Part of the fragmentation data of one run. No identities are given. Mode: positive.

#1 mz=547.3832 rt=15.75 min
strong [15-100%]: 305.1378, 226.9522, 323.1453, 225.0525, 305.1612, 435.0473, 522.0637, 305.1749
weak [0-15%]: 306.1344, 306.1490, 471.7953, 247.0332, 211.0213, 489.8064, 323.1751, 340.9359, 354.9023, 242.9208, 354.8232, 325.0110, 361.0352, 226.9693, 325.8103, 324.9044, 410.9369, 479.9341, 225.0746, 288.9226

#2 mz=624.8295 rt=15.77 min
strong [15-100%]: 226.9511, 352.8950, 430.9173, 225.0519, 420.8979, 200.9517, 327.0124, 216.9194
weak [0-15%]: 227.0393, 361.0306, 569.3823, 362.9275, 355.0070, 466.0016, 269.9607, 420.8832, 336.9245, 472.9017, 267.9283, 424.8942, 498.8869, 227.9511, 498.8714, 232.8969, 247.0303, 265.0443, 288.9290, 352.9764

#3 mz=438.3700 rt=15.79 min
strong [15-100%]: 239.1494, 226.9518, 232.8992, 300.8996
weak [0-15%]: 232.9093, 325.0051, 420.9975, 269.2494, 286.0128, 265.0460, 194.8672, 296.7968, 324.9844, 381.1676, 216.9234, 436.3431, 412.9796, 288.9223, 288.9509, 306.1417, 420.3162, 232.9950, 259.0394, 384.1981, 301.2173, 304.9750, 344.9923, 345.8173

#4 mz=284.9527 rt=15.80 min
strong [15-100%]: 218.9208, 283.1768, 224.9322, 283.2211, 266.1312, 216.9257, 234.0477, 239.1571, 268.1002, 201.0006, 241.0904, 243.1102, 233.1866, 239.0885, 255.1075, 210.1059, 226.0586, 226.9940, 244.1687, 254.9853, 270.2701, 225.0516, 259.1626, 197.0937, 198.0965, 206.9404, 283.2082, 242.1636

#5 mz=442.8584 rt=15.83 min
strong [15-100%]: 226.9521, 241.0214, 238.9054, 441.2218, 288.9283, 222.1423, 306.9553, 238.9394, 308.8986, 441.3023, 309.8894, 316.9572, 219.1726, 426.2870, 200.9615, 335.0621, 428.4078, 363.3242, 241.0500, 265.2329, 370.7880, 200.1182, 237.7932, 385.7990, 428.7849, 201.1482, 225.0516, 234.8516

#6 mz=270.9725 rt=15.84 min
strong [15-100%]: 225.0522, 210.0659, 215.1729, 228.0630
weak [0-15%]: 216.9234, 256.1796, 269.1841, 210.1835, 237.1562, 240.2331, 208.0849, 209.1218, 207.1210, 214.9125, 227.0539, 217.0610, 215.2246, 232.1662, 239.0838, 238.1332

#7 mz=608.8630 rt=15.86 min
strong [15-100%]: 226.9523, 336.9280, 200.9523, 225.0522, 472.9008, 404.9120, 362.9247, 361.0267, 226.9666, 379.0330, 540.8843
weak [0-15%]: 265.0460, 430.9079, 404.9632, 541.8973, 284.9369, 309.2813, 242.9263, 336.8672, 398.8319, 257.2440, 408.0273, 227.9517, 282.9778, 394.9983, 294.9395, 337.9303, 429.0054

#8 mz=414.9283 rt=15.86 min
strong [15-100%]: 226.9541, 387.9878, 225.0593, 413.2641, 413.2990, 387.9721, 269.0154, 288.9214, 345.0495, 294.9063, 320.1566, 399.3348, 396.4096, 233.0557, 388.9173, 208.9426, 209.0842, 237.1020, 255.1931, 344.8274, 200.9550, 256.9495, 260.8930, 285.0015, 289.1435, 294.8695, 337.0995, 210.9855

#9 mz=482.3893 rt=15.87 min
strong [15-100%]: 283.1770, 226.9511, 387.9853, 301.1445, 210.9718
weak [0-15%]: 226.9692, 225.0528, 288.9145, 365.9748, 345.0833, 225.0677, 358.0998, 309.8086, 413.3716, 329.1481, 452.3737, 385.0717, 466.0096, 356.9102, 467.4448, 201.0158, 241.0143, 299.8373, 199.1493, 200.9442, 288.1526, 305.0713, 331.9200

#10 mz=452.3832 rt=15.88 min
strong [15-100%]: 239.1496, 226.9479, 246.9451, 336.9254, 288.9308, 225.0463, 315.2136, 248.8841, 384.2641, 384.8555, 394.2304, 210.1835, 245.1360, 314.9844, 239.1713, 249.9093, 251.2833, 410.1287, 240.1577, 247.1293, 413.8105
weak [0-15%]: 200.9680, 302.8215, 385.1739, 404.0781, 419.2372, 365.0477, 195.1194

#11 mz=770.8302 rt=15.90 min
strong [15-100%]: 226.9507, 430.9071
weak [0-15%]: 498.9015, 566.8886, 361.0299, 362.9266, 225.0524, 293.0439, 294.9365, 198.9570, 497.0007, 227.9615, 288.9117, 226.9956, 498.9375, 564.9914, 431.9088, 634.8733, 200.9463, 200.9561, 227.9447, 242.9204, 284.9950, 565.8331, 586.9727, 376.9811, 430.8335, 634.9241

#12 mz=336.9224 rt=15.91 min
strong [15-100%]: 225.0523, 200.9504, 251.9584, 236.8711, 302.2038, 222.9164, 283.8552, 241.1950, 246.8623, 251.1208, 252.9678, 290.9084, 245.1169, 245.1360, 248.1290
weak [0-15%]: 268.1102, 253.8792, 267.1085, 279.0912, 311.0466, 265.2529, 281.9370, 321.3190, 234.9408, 244.1496, 306.2783, 335.2331, 203.0436

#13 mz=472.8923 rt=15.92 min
strong [15-100%]: 200.9527, 226.9542, 294.9183, 225.0524
weak [0-15%]: 471.3501, 379.0223, 336.9220, 201.9563, 445.9930, 381.7940, 339.0357, 226.8998, 226.9999, 270.9753, 330.1575, 416.7867, 222.9301, 277.9109, 206.9823, 345.1970, 428.7944, 383.9491, 427.1066, 382.0228, 216.9505, 244.1113, 253.0579, 327.2014

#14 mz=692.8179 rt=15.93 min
strong [15-100%]: 226.9520, 225.0549, 420.8849, 225.0671, 352.8956, 361.0216
weak [0-15%]: 294.9336, 200.9494, 294.9213, 422.8842, 216.9216, 352.9078, 490.8700, 256.9568, 288.9221, 556.8771, 232.9030, 486.8987, 395.8863, 556.9333, 379.0266, 438.7878, 488.8632, 424.9078, 262.9229, 284.7069, 421.8911, 331.9841

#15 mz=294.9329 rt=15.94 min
strong [15-100%]: 226.9526, 225.0491, 225.0787, 227.9556
weak [0-15%]: 203.0872, 235.1731, 221.1145, 225.0631, 226.0563, 256.8906, 277.1867, 293.1922, 203.1069, 233.1866, 258.2049, 202.8125, 207.0550, 226.0701, 226.9778, 225.0929, 293.2866, 203.0742, 233.1656, 249.2250, 265.2753, 233.0254, 203.0611, 207.7670

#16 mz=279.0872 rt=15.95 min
strong [15-100%]: 219.0572, 201.0476
weak [0-15%]: 201.0780, 250.1853, 274.8266, 224.0835, 238.0482, 220.9483, 255.9860, 204.0023, 206.1199, 195.1023, 213.9016, 219.0774, 194.9676, 202.0632, 209.0798, 219.0887, 221.0644, 213.0830, 219.0298, 236.0519, 203.0327, 203.0829, 218.1539, 218.9913, 205.1935, 256.2237

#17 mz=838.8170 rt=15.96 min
strong [15-100%]: 226.9518, 362.9255
weak [0-15%]: 566.8816, 634.8636, 702.8655, 361.0246, 225.0547, 430.9168, 498.9021, 634.8827, 226.9740, 537.4933, 242.9256, 200.9530, 383.0072, 564.9917, 227.9616, 425.1316, 702.8395, 306.8974, 554.9467, 288.1511, 648.8055, 308.9747, 233.1763, 294.9405, 567.9025, 333.9814

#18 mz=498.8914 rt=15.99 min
strong [15-100%]: 226.9516, 225.0542
weak [0-15%]: 362.9257, 361.0266, 293.0417, 294.9382, 227.9509, 225.0700, 226.0532, 227.0472, 227.0053, 283.1766, 267.9236, 228.9398

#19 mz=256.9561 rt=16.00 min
strong [15-100%]: 199.2184, 242.2446, 240.0955, 196.0742, 241.2164, 255.1467, 212.0786, 255.1736, 212.1433, 212.2146, 209.1528, 238.1946, 232.0006, 215.0405, 242.2636, 225.0746, 255.0220, 243.8650, 225.7870, 244.0491

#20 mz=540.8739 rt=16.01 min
strong [15-100%]: 336.9267, 225.0525, 226.9499, 327.1985, 200.9524, 404.9133, 270.9837, 265.0454, 345.0467
weak [0-15%]: 294.9271, 226.9755, 336.9496, 407.0511, 256.9578, 329.0620, 216.9213, 306.8921, 336.9673, 348.8871, 430.9210, 327.2235, 300.8970, 487.8043, 247.0364, 200.9838, 371.1624, 267.1024, 283.7808

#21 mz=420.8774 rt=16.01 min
strong [15-100%]: 216.9223, 226.9514, 225.0586
weak [0-15%]: 218.9198, 226.0521, 198.9592, 220.9279, 419.2968, 355.0790, 383.7961, 200.9724, 243.0243, 293.1844, 361.0257, 222.9667, 343.2062, 216.9550, 306.9698, 239.1548, 241.1736, 265.1258, 267.1786, 211.2034, 384.2851, 205.1957, 379.2245, 232.9132, 272.9544

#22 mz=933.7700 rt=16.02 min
strong [15-100%]: 226.9517, 362.9322
weak [0-15%]: 430.9119, 631.5557, 632.5915, 597.6725, 654.5394, 242.9336, 267.9242, 653.5465, 210.9810, 408.8308, 270.9803, 486.9122, 306.8961, 566.8942, 770.7675, 599.5284, 828.5653, 200.9511, 388.8750, 751.8887, 653.6481, 266.9860, 403.9150, 205.0904, 564.1404, 221.1896

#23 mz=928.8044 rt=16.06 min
strong [15-100%]: 226.9533, 599.5122, 632.5591
weak [0-15%]: 631.5555, 362.9286, 225.0507, 928.8063, 430.9145, 600.5109, 631.5713, 430.8876, 216.9279, 263.2423, 430.9286, 770.8326, 498.9138, 242.9230, 372.9547, 294.9431, 599.4760, 200.9501, 405.9103, 624.8536, 786.9552, 387.9811, 498.8883, 796.0070, 361.0315

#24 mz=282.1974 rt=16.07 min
strong [15-100%]: 280.0983, 250.1789, 251.1899
weak [0-15%]: 225.0791, 280.1919, 201.1721, 203.0676, 251.1717, 265.2155, 199.0218, 213.1344, 220.0845, 222.8615, 223.0078, 266.2861, 210.0637, 216.9167, 225.1963, 195.0788, 225.0539, 243.0529, 267.2261, 279.1449, 221.0371, 201.0527, 229.1833, 236.8687, 212.1611

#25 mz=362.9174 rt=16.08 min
strong [15-100%]: 226.9499, 225.0539, 208.8842
weak [0-15%]: 294.9352, 212.1187, 325.1003, 197.9909, 326.1887, 236.8805, 332.3078, 203.1811, 243.1699, 296.9893, 244.9180, 226.9870, 228.9447, 268.9807, 243.0935, 233.9235, 302.9973, 323.0115, 361.1507, 245.1168, 267.2061, 292.8647, 295.0746, 327.2512, 194.9890

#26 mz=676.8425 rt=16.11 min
strong [15-100%]: 226.9523, 200.9534, 404.9120, 495.2697, 472.9013, 225.0530, 362.9221, 379.3399, 336.9221
weak [0-15%]: 252.9751, 336.9376, 216.9222, 216.9294, 430.9165, 306.8933, 608.8776, 407.0252, 278.9669, 268.9064, 226.0577, 294.9409, 381.3558, 571.0112, 663.4612, 308.8862, 267.9259, 663.4237, 368.8905

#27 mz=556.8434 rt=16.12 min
strong [15-100%]: 226.9499, 216.9214, 225.0575, 352.9056, 362.9252, 200.9540, 361.0275, 218.9256, 257.2502, 394.9978
weak [0-15%]: 283.0082, 372.2331, 310.8670, 436.8101, 294.9398, 354.9193, 351.0220, 505.0183, 284.9580, 288.9167, 328.9118, 427.2711, 540.3862, 307.0316, 445.0128, 301.2107, 486.9003, 316.7980

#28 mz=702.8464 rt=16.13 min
strong [15-100%]: 226.9506, 430.9109, 362.9236, 225.0550, 498.9028
weak [0-15%]: 566.8871, 361.0320, 431.9230, 244.9218, 198.9548, 398.8277, 265.0450, 336.9258, 498.9876, 568.9062, 242.9208, 322.9538, 288.9197, 235.0567, 362.0247, 294.9372, 634.8770, 344.9781, 228.9527, 243.9229, 565.0044, 479.0132, 441.8894

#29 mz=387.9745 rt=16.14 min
strong [15-100%]: 328.0676, 327.0643, 226.9494, 268.9749, 239.1524, 288.9717, 209.0864, 386.2794, 369.2980, 263.2522, 195.0467, 209.1240, 263.2373, 251.0577, 317.2189, 206.0715, 303.9360, 355.2550, 370.0544, 371.3069, 205.0751, 300.9012, 327.0989, 327.1764, 337.1360, 203.0720, 230.9247, 249.0220

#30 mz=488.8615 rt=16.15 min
strong [15-100%]: 226.9508, 216.9221, 225.0505, 200.9512, 288.9218, 284.9919, 352.8974, 218.9197, 312.8864, 346.8971, 391.3936, 257.9442, 265.0311, 322.9675
weak [0-15%]: 198.9527, 236.8734, 345.0520, 226.9847, 480.8208, 419.2216, 240.9359, 309.8544, 339.8736, 374.8995, 407.0258, 441.9377, 223.0078, 336.8073

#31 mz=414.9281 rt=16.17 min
strong [15-100%]: 226.9505, 413.2675, 345.0711, 210.9777, 288.9214, 225.0509, 226.9772, 387.9908, 345.0548
weak [0-15%]: 232.9081, 383.9969, 321.8213, 235.1074, 317.3307, 210.9921, 301.1376, 413.3156, 228.0654, 388.9746, 326.7197, 209.9971, 220.9279, 226.9893, 326.9799, 245.1144, 284.1880, 294.9536, 295.1035

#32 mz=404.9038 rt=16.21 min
strong [15-100%]: 200.9500, 226.9519, 225.0586, 360.3221
weak [0-15%]: 253.1528, 339.0474, 238.9039, 270.9979, 344.1711, 204.9567, 226.9132, 262.0416, 327.2512, 271.0105, 283.1644, 287.9889, 200.9745, 245.1168, 322.9262, 389.2283, 203.0785, 278.8611, 316.1020, 339.1769, 213.0874, 216.9167, 251.1329, 295.8929

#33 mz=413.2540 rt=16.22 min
strong [15-100%]: 226.9510, 225.0565, 278.8938, 226.9657, 345.0729, 210.9709
weak [0-15%]: 210.9821, 301.1429, 346.0805, 276.9445, 227.1577, 232.9225, 344.9240, 352.2463, 411.2766, 266.9910, 226.9870, 227.0539, 347.1052, 200.9919, 263.9083, 298.9553, 320.2305, 323.0885, 342.9510, 232.9062, 384.0361, 208.9492

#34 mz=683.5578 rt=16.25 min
strong [15-100%]: 226.9493, 225.0530, 362.9229, 495.2606
weak [0-15%]: 216.9251, 495.2760, 288.9210, 200.9553, 361.0361, 352.8968, 663.4455, 572.9210, 441.2124, 552.3329, 634.8766, 316.9572, 498.9056, 414.9374, 498.8230, 618.7105, 466.8300, 430.9099, 478.9159, 411.9710, 524.8735, 297.2575, 362.9536, 404.8959

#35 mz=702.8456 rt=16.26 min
strong [15-100%]: 226.9508, 430.9150, 362.9204, 498.8974, 566.8895, 225.0554
weak [0-15%]: 431.9221, 361.0302, 430.9375, 352.8976, 227.9583, 496.8817, 564.9833, 247.0319, 700.5499, 294.9340, 265.0431, 216.9359, 238.8992, 336.8021, 387.9637, 216.9156, 522.8658, 284.2164, 342.9898, 344.9638, 494.9744, 385.0056

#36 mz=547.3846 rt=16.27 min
strong [15-100%]: 305.1381, 226.9538, 323.1485, 225.0547, 306.1429, 522.0703
weak [0-15%]: 489.8108, 272.9418, 216.9240, 216.9162, 330.8141, 305.1649, 362.9285, 312.7958, 272.9623, 323.0941, 361.0299, 435.0435, 214.9274, 208.8806, 296.9848, 531.7755, 426.7808, 404.9141, 426.7950, 419.3486, 218.9243, 260.9066

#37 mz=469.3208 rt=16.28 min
strong [15-100%]: 245.1155, 200.9514, 283.1718, 283.1750, 246.1230, 226.9294, 245.1540
weak [0-15%]: 226.9527, 336.9545, 357.1750, 195.1087, 265.1582, 294.8169, 226.8918, 371.9857, 247.1245, 263.1231, 287.8435, 294.9168, 310.1805, 322.9400, 387.7950, 226.9732, 245.0953, 292.9249, 312.9880, 318.9525, 222.1537

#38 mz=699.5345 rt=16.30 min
strong [15-100%]: 226.9515, 430.9159, 225.0524, 699.5377, 361.0268, 288.9215, 566.8842, 566.9009, 294.9340, 247.0410
weak [0-15%]: 362.9208, 226.0555, 518.9874, 293.0457, 232.9005, 242.9264, 497.0087, 363.0254, 315.0170, 315.0312, 420.8879, 430.9430, 634.8841, 497.9999, 673.1489, 498.9090, 227.0549, 274.8967

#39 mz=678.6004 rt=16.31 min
strong [15-100%]: 381.3535, 382.3533, 255.2111, 226.9494, 381.3817
weak [0-15%]: 200.9522, 225.0564, 361.0337, 263.2386, 263.2329, 256.2128, 297.2578, 663.4461, 495.2674, 226.9695, 257.2178, 383.3587, 662.5956, 408.9176, 439.1965, 472.8997, 201.1592, 404.9163, 661.5859, 496.2645, 439.2132, 203.1780, 379.0332

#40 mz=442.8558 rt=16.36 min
strong [15-100%]: 226.9536, 441.2892, 308.8824, 347.3257, 306.8839, 441.2698, 344.9898, 260.9019, 238.9098, 346.9841, 225.0631, 314.8051, 366.9865, 213.0830, 291.1487, 353.2525, 416.9210, 219.8689, 197.1732, 247.0355, 260.8806, 308.7964, 241.0191, 301.0074, 441.3458, 226.9870, 238.9252, 318.8815

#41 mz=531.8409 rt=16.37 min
strong [15-100%]: 226.9505, 489.8088, 471.7888, 362.9283, 498.8918, 225.0597, 471.8026, 336.8086, 361.0341, 381.7942, 336.9202, 225.0505, 453.7848, 288.9240
weak [0-15%]: 242.9285, 430.9139, 331.8155, 198.9591, 200.9495, 294.9314, 329.2172, 334.8071, 243.9426, 330.8068, 485.7942, 200.9646, 256.9696, 216.9234

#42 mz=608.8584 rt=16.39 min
strong [15-100%]: 226.9521, 336.9279, 200.9520, 225.0534, 404.9146, 362.9279, 257.2542, 472.8961, 404.9314
weak [0-15%]: 472.9135, 472.9261, 227.9533, 203.0611, 589.4417, 247.0403, 216.9244, 396.0086, 489.8141, 226.9767, 361.9832, 361.0286, 488.9901, 201.9566, 447.0142, 424.8831, 387.9901, 407.0140, 298.9248

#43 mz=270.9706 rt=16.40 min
strong [15-100%]: 225.0497, 224.1431, 203.9455
weak [0-15%]: 251.1475, 267.1210, 209.1550, 205.1650, 226.0770, 198.0254, 235.2083, 228.0977, 237.9537, 266.8034

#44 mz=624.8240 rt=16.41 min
strong [15-100%]: 226.9519, 225.0545, 420.8811, 361.0271, 216.9248, 352.8940, 227.9625, 422.8858
weak [0-15%]: 218.9198, 265.0488, 200.9536, 335.0327, 336.9268, 383.0055, 509.9832, 242.9233, 444.9909, 220.9301, 372.9163, 294.9384, 361.0692, 420.9044, 430.9389, 300.9202, 407.0530, 430.9041, 488.8689, 345.0747

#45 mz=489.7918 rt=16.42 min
strong [15-100%]: 226.9475, 225.0547, 218.9233, 216.9225, 198.9554, 288.9201, 200.9488, 285.0070, 216.9414, 242.9288, 423.0039, 226.0533, 327.0201, 247.0369, 424.8962, 262.9833, 471.8060
weak [0-15%]: 464.7843, 361.0273, 353.9059, 413.0075, 231.1038, 272.9443, 379.8030, 197.0830, 205.0422, 303.0852, 330.7859

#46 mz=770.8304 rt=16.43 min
strong [15-100%]: 226.9515, 225.0534, 362.9297
weak [0-15%]: 498.8966, 498.9150, 430.9134, 294.9408, 566.9008, 634.8597, 242.9288, 634.8690, 227.9554, 361.0233, 634.8792, 242.9190, 293.0453, 288.9209, 430.9356, 497.0061, 398.8383, 226.0504, 703.9904, 325.2935, 333.0253, 530.8698, 638.9001, 458.0316, 678.9204

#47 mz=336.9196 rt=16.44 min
strong [15-100%]: 225.0531, 245.1195, 236.8798, 218.9256, 268.9681, 233.1048, 246.1317, 293.0743, 282.2841, 295.9377
weak [0-15%]: 253.8767, 240.9312, 208.8828, 225.0654, 294.9694, 298.9315, 198.9355, 275.9749, 297.8896, 216.9550, 295.0141, 245.1408, 254.8949, 267.0710, 267.9648, 218.8599, 227.8458, 265.1058

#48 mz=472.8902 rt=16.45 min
strong [15-100%]: 200.9533, 226.9525, 294.9183, 225.0551, 200.9818
weak [0-15%]: 311.0350, 336.9289, 294.9352, 361.0387, 270.9828, 270.9144, 229.2528, 293.0416, 218.8599, 292.9275, 329.1870, 272.9418, 336.9674, 361.0169, 274.9637, 332.8130, 428.8071, 429.2732, 261.2442, 263.7989, 296.9234, 297.2875, 298.8521

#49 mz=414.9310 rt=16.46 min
strong [15-100%]: 226.9507, 387.9885, 220.9327, 413.2569, 210.9811, 413.2768, 327.0707, 227.9543, 225.0722, 278.8846, 226.9837, 247.1462, 288.9379, 413.3187
weak [0-15%]: 219.1544, 256.2531, 262.9220, 321.2860, 367.2211, 285.1307, 211.1545, 235.9084, 289.0004, 309.0672, 357.8970, 225.0539, 242.9312, 270.1670

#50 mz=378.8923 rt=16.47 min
strong [15-100%]: 254.8890, 195.1224, 337.9747, 277.9071, 218.8639, 252.8704, 250.0836, 226.9558, 234.9310, 236.8745, 294.9182, 242.9230, 267.2787, 363.3207, 208.8939, 195.1386, 197.0228, 226.1575, 283.1644, 333.0581, 334.2423, 204.8603, 270.8820, 271.1819, 337.3328, 226.8879, 294.9352, 312.2681

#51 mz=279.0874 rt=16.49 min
strong [15-100%]: 201.0458, 219.0560
weak [0-15%]: 202.0490, 203.0131, 226.9525, 250.1926, 204.1029, 260.1691, 210.9743, 202.0110, 204.0264, 231.9470, 250.1756, 225.1366, 229.0003, 203.0676, 246.1269, 277.2071, 202.0806, 237.1232, 207.1056, 220.0686, 248.1314, 203.8690, 219.2405, 228.0885
